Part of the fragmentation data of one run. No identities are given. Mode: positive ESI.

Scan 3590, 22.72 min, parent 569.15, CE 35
<mz_array>195.96 287.16 326.88 357.83 377.19 392.82 420.25 437.42 438.10 440.04 487.79 488.64 504.06 512.89 525.82 550.62 560.76</mz_array>
<intensity_array>22 2 5 100 4 3 5 8 14 6 13 58 5 8 8 5 5</intensity_array>

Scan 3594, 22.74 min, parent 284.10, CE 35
<mz_array>151.93</mz_array>
<intensity_array>100</intensity_array>

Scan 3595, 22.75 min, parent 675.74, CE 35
<mz_array>360.33 409.06 427.30 488.00 493.07 493.83 535.11 547.14 611.22 657.46 658.34</mz_array>
<intensity_array>27 27 16 61 37 45 65 32 26 100 16</intensity_array>

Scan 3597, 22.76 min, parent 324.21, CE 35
<mz_array>212.03 268.10</mz_array>
<intensity_array>3 100</intensity_array>

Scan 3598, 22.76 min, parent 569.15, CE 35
<mz_array>195.91 326.87 345.22 357.31 357.94 377.60 391.57 401.40 402.30 428.14 437.17 438.00 443.07 488.58 489.22 502.92 505.42 525.21 549.47 550.23 551.46 560.19</mz_array>
<intensity_array>35 6 4 14 100 3 3 4 3 4 8 12 7 80 7 8 15 3 8 11 5 6</intensity_array>

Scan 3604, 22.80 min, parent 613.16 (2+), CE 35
<mz_array>355.09 409.15 466.20 484.11 538.32 595.25</mz_array>
<intensity_array>72 4 4 100 3 19</intensity_array>

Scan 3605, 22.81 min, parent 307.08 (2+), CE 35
<mz_array>129.89 130.83 176.87 242.61 269.53 270.18 275.58 289.05 298.55 299.16 355.10 356.03 381.08 409.13 484.08 485.25 538.18 539.24</mz_array>
<intensity_array>100 4 2 33 36 3 47 3 90 11 92 6 5 13 61 8 19 3</intensity_array>

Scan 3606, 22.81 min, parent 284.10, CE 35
<mz_array>151.95</mz_array>
<intensity_array>100</intensity_array>

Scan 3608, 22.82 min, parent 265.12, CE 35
<mz_array>85.86 151.91 200.99 246.96</mz_array>
<intensity_array>3 3 100 4</intensity_array>

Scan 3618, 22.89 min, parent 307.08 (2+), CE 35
<mz_array>129.93 130.91 179.00 230.97 242.66 260.66 269.63 275.53 276.19 289.04 298.58 355.07 356.07 381.02 409.13 410.18 466.14 484.10 485.15 538.14 539.29</mz_array>
<intensity_array>95 2 3 4 23 3 40 46 4 5 93 100 6 6 12 2 3 69 7 14 2</intensity_array>

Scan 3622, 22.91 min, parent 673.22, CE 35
<mz_array>315.18 365.21 465.66 466.46 510.63 514.81 539.02 608.28 630.31 637.93 654.57 655.45 656.22</mz_array>
<intensity_array>30 25 63 32 15 24 36 29 56 20 100 31 15</intensity_array>

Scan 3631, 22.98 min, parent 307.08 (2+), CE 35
<mz_array>129.91 130.95 179.04 231.02 242.63 260.56 261.18 269.56 270.18 275.61 289.13 298.54 299.21 355.08 356.16 380.97 409.21 466.18 484.14 485.18 538.19</mz_array>
<intensity_array>100 3 3 4 38 3 2 31 4 48 4 76 8 96 7 4 14 3 61 9 17</intensity_array>

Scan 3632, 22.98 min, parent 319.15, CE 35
<mz_array>131.89 187.91 300.96</mz_array>
<intensity_array>100 4 9</intensity_array>

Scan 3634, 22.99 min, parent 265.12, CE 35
<mz_array>85.94 151.91 200.99 228.94 247.06</mz_array>
<intensity_array>5 3 100 2 5</intensity_array>

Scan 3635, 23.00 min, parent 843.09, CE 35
<mz_array>451.23 776.91</mz_array>
<intensity_array>27 100</intensity_array>

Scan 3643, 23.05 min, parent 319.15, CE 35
<mz_array>131.93 188.07 301.12</mz_array>
<intensity_array>100 5 5</intensity_array>

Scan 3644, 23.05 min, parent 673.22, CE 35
<mz_array>246.26 261.18 381.35 431.04 443.27 451.05 481.00 485.16 485.97 493.08 503.20 511.04 541.16 565.60 629.14</mz_array>
<intensity_array>22 41 19 100 13 44 44 27 76 20 41 20 30 78 32</intensity_array>

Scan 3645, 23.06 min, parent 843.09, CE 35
<mz_array>518.02 581.32 661.69 711.68 743.77 825.25</mz_array>
<intensity_array>33 100 50 18 93 63</intensity_array>

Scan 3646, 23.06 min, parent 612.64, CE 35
<mz_array>231.05 355.14 409.06 466.22 484.16 538.26 593.89 595.16</mz_array>
<intensity_array>3 76 4 7 100 3 3 32</intensity_array>

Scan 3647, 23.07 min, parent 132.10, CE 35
<mz_array>85.87</mz_array>
<intensity_array>100</intensity_array>

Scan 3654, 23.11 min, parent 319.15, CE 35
<mz_array>131.94 187.99 301.04</mz_array>
<intensity_array>100 6 6</intensity_array>

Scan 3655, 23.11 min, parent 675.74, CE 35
<mz_array>247.02 388.13 409.35 444.92 461.57 478.34 495.00 510.50 526.82 528.19 529.09 546.05 612.08 631.02 636.65 639.95 646.33 657.33 658.28</mz_array>
<intensity_array>13 25 24 8 7 43 33 12 8 31 13 43 27 36 46 23 26 100 43</intensity_array>

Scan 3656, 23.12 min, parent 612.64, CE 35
<mz_array>355.09 409.20 466.09 484.16 593.99 595.22</mz_array>
<intensity_array>97 8 11 100 2 33</intensity_array>

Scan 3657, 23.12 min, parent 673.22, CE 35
<mz_array>297.17 366.58 398.95 429.34 430.83 473.08 481.19 484.26 485.12 498.41 523.32 541.01 545.01 556.24 567.22 575.61 629.99 644.52 654.99</mz_array>
<intensity_array>17 39 25 40 52 42 56 34 24 43 13 11 23 9 45 100 26 46 57</intensity_array>

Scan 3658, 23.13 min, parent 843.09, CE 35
<mz_array>309.85 713.30 723.50 825.04</mz_array>
<intensity_array>100 91 65 32</intensity_array>

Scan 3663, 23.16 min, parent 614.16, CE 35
<mz_array>355.08 356.19 410.09 467.28 484.06 485.18 596.23</mz_array>
<intensity_array>55 62 4 4 31 100 29</intensity_array>

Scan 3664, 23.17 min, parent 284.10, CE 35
<mz_array>151.90</mz_array>
<intensity_array>100</intensity_array>

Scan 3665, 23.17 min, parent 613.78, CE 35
<mz_array>355.11 356.19 409.11 466.19 484.11 485.13 538.25 595.19 596.20</mz_array>
<intensity_array>66 4 3 5 100 6 2 19 3</intensity_array>

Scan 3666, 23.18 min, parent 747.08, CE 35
<mz_array>323.17 461.28 464.07 482.57 502.17 503.35 512.57 534.99 553.42 560.45 618.03 680.64 682.17 710.21 711.15 720.38 730.29</mz_array>
<intensity_array>15 57 34 35 17 24 11 30 41 35 100 73 39 19 49 74 33</intensity_array>

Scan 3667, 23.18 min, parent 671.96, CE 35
<mz_array>222.66 294.77 330.97 372.83 413.35 424.17 428.82 439.04 456.15 481.33 495.41 498.90 542.35 581.24 596.37 636.44 643.47 652.88 653.66</mz_array>
<intensity_array>25 11 17 17 14 13 7 49 47 71 32 37 100 17 22 30 48 30 43</intensity_array>

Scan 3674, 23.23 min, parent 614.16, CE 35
<mz_array>355.06 356.08 410.19 467.25 484.06 485.11 539.28 596.14</mz_array>
<intensity_array>54 55 5 4 31 100 2 25</intensity_array>

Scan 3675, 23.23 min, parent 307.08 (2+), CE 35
<mz_array>129.89 130.96 178.94 242.66 243.71 260.90 269.63 275.61 276.69 298.64 299.80 355.05 356.04 357.07 381.06 409.10 410.20 484.14 485.23 486.08 538.21 539.24</mz_array>
<intensity_array>100 7 6 32 4 3 38 42 3 90 3 94 13 7 7 9 3 60 10 4 14 5</intensity_array>

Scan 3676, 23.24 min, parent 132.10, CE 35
<mz_array>85.85</mz_array>
<intensity_array>100</intensity_array>

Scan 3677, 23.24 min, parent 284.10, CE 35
<mz_array>151.94</mz_array>
<intensity_array>100</intensity_array>

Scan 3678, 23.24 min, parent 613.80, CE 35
<mz_array>355.10 356.16 409.12 466.15 484.10 485.22 538.18 595.22</mz_array>
<intensity_array>66 3 4 3 100 6 2 18</intensity_array>

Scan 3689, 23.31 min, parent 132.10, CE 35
<mz_array>85.87</mz_array>
<intensity_array>100</intensity_array>

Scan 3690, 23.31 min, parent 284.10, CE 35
<mz_array>151.91 187.01</mz_array>
<intensity_array>100 2</intensity_array>

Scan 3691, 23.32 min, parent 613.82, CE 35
<mz_array>355.04 356.15 409.09 466.05 484.11 485.19 538.19 595.17 596.23</mz_array>
<intensity_array>59 5 3 5 100 6 2 20 4</intensity_array>

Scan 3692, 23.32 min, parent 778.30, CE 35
<mz_array>227.89 255.07 265.08 273.04 306.63 307.33 314.85 346.57 364.27 364.99 366.25 374.50 403.02 435.99 495.85 610.06 628.15 649.43 680.10 742.23 746.56 760.37</mz_array>
<intensity_array>12 27 18 39 56 10 15 14 13 77 10 13 26 13 29 18 100 30 14 20 25 46</intensity_array>

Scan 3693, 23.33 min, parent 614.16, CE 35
<mz_array>355.04 356.08 409.08 410.16 467.18 484.16 485.20 539.15 550.17 596.25</mz_array>
<intensity_array>55 55 2 2 6 33 100 3 2 24</intensity_array>

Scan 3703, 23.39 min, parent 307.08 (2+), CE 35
<mz_array>129.87 230.98 242.56 243.20 260.52 269.59 275.60 288.39 289.15 298.52 299.21 355.07 356.17 381.02 409.16 466.03 484.10 485.20 538.22</mz_array>
<intensity_array>92 3 27 3 2 43 56 3 6 83 4 100 5 7 12 4 70 5 14</intensity_array>

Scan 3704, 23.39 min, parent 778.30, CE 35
<mz_array>228.15 229.09 255.05 264.97 272.69 306.89 342.74 364.34 365.00 401.26 402.83 405.13 418.63 421.11 464.20 496.06 545.90 555.69 609.99 611.01 628.16 760.08</mz_array>
<intensity_array>14 27 55 22 13 59 11 47 74 17 18 15 12 41 17 30 14 11 42 11 84 100</intensity_array>

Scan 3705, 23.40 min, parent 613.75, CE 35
<mz_array>355.10 356.06 409.21 466.21 484.08 485.20 538.16 595.16 596.28</mz_array>
<intensity_array>70 5 5 5 100 10 3 17 3</intensity_array>

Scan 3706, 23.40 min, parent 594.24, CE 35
<mz_array>243.17 294.17 300.45 358.85 400.11 413.17 447.27 459.53 463.01 465.93 475.32 476.16 481.51 491.85 511.99 520.69 530.20 551.28 563.74 575.54 576.63 584.92</mz_array>
<intensity_array>17 18 32 17 24 100 39 26 46 16 42 44 26 40 39 16 37 32 25 37 24 19</intensity_array>

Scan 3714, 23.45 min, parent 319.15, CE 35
<mz_array>131.94 187.96 301.27</mz_array>
<intensity_array>100 6 3</intensity_array>

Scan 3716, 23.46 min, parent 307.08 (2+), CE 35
<mz_array>129.89 131.96 178.92 231.03 242.69 260.79 269.53 275.56 276.18 287.94 289.00 298.56 299.19 355.10 356.10 381.00 409.10 466.11 484.16 485.04 538.21 539.35</mz_array>
<intensity_array>96 4 2 3 31 6 29 42 3 4 6 87 6 100 7 7 13 3 59 5 18 3</intensity_array>

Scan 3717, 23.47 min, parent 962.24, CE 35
<mz_array>764.85 930.49</mz_array>
<intensity_array>100 31</intensity_array>

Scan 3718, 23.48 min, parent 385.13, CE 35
<mz_array>133.94 135.89 232.03 249.99 367.12</mz_array>
<intensity_array>38 75 4 100 4</intensity_array>

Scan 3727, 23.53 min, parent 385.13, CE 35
<mz_array>131.96 133.88 135.91 232.05 250.00 367.16</mz_array>
<intensity_array>3 42 77 5 100 2</intensity_array>

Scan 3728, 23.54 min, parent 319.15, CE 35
<mz_array>131.99 187.93 301.08</mz_array>
<intensity_array>100 6 3</intensity_array>

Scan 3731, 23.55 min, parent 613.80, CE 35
<mz_array>355.09 356.16 466.23 484.10 485.14 538.27 595.18 596.25</mz_array>
<intensity_array>63 5 5 100 9 3 17 3</intensity_array>

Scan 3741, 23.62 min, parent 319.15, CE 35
<mz_array>131.94 188.02 301.19</mz_array>
<intensity_array>100 5 3</intensity_array>

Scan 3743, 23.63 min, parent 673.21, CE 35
<mz_array>349.13 353.12 419.38 429.16 460.27 469.18 470.24 473.45 484.91 492.23 511.45 522.65 541.98 559.56 608.53 627.10 631.24 637.54 651.16 654.94 655.66 656.26</mz_array>
<intensity_array>18 19 29 36 26 16 18 32 29 16 31 15 100 31 13 15 38 27 26 90 57 12</intensity_array>

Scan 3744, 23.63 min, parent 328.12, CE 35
<mz_array>165.95 310.02</mz_array>
<intensity_array>100 8</intensity_array>

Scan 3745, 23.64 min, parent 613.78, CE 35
<mz_array>355.03 356.07 409.16 466.10 484.12 485.22 538.15 595.15 596.25</mz_array>
<intensity_array>67 7 2 4 100 11 4 24 4</intensity_array>

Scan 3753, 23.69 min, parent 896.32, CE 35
<mz_array>264.39 265.03 273.05 306.97 350.84 402.39 422.94 429.06 438.71 440.80 446.24 446.94 464.31 464.95 481.69 482.52 500.75 578.40 614.52 746.10 763.83 878.26</mz_array>
<intensity_array>4 7 14 13 100 4 10 6 7 4 6 21 9 5 4 52 4 11 28 16 5 7</intensity_array>

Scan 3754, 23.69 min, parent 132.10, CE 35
<mz_array>85.84</mz_array>
<intensity_array>100</intensity_array>

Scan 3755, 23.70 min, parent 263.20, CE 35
<mz_array>101.79 131.98 133.97 135.02 147.89 149.11 159.96 179.10 188.28 189.04 199.09 201.07 203.16 205.32 217.02 218.13 219.12 226.90 235.18 244.99 246.08 246.86</mz_array>
<intensity_array>4 39 25 4 4 5 18 8 6 7 17 4 13 5 21 15 8 6 17 100 25 7</intensity_array>

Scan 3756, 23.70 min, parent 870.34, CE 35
<mz_array>255.05 265.05 284.92 322.82 323.82 325.10 343.01 401.00 416.86 436.66 438.61 454.94 455.83 457.05 474.91 538.57 548.78 586.95 588.94 606.73 738.26 738.93</mz_array>
<intensity_array>12 13 94 63 63 59 32 13 62 18 15 38 19 41 48 17 12 18 43 100 28 74</intensity_array>

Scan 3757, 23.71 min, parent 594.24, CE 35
<mz_array>258.28 294.15 301.10 399.35 420.12 444.73 445.45 458.27 462.32 463.11 465.33 471.80 480.07 481.44 500.02 530.18 537.22 547.57 561.69 562.32 576.20 577.28</mz_array>
<intensity_array>28 75 26 18 25 24 34 20 28 100 25 46 24 47 21 54 24 26 43 29 43 62</intensity_array>

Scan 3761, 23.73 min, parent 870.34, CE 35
<mz_array>254.82 272.54 284.84 322.76 323.86 325.00 342.89 362.93 396.95 397.80 416.84 418.76 454.54 455.86 456.97 474.71 587.23 589.02 606.75 718.32 738.72 852.42</mz_array>
<intensity_array>21 8 75 62 13 32 8 6 14 7 60 9 30 10 52 64 6 23 100 6 46 9</intensity_array>

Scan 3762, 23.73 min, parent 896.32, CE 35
<mz_array>264.61 272.92 304.74 306.91 308.87 350.77 368.95 396.62 404.82 422.95 428.98 438.60 440.70 446.84 482.64 578.65 595.98 614.09 614.85 746.24 764.00 877.99</mz_array>
<intensity_array>6 8 5 9 5 100 9 5 5 6 6 19 12 25 35 14 5 11 23 24 11 8</intensity_array>

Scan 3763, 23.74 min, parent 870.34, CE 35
<mz_array>254.84 284.91 285.88 322.86 324.09 324.92 401.85 416.83 417.86 455.11 456.49 457.42 458.29 474.47 475.17 586.77 588.93 606.27 606.91 607.96 738.96 739.72</mz_array>
<intensity_array>31 100 20 68 28 58 20 82 45 30 44 18 23 56 33 19 47 29 71 23 20 21</intensity_array>

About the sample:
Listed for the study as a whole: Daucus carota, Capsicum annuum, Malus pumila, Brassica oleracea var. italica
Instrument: LTQ-FT (Thermo Fisher Scientific)
Run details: organism: Brassica oleracea var. italica; tissue: stalk and floret; isolate: KDRI2022_SE62_KP002
Title: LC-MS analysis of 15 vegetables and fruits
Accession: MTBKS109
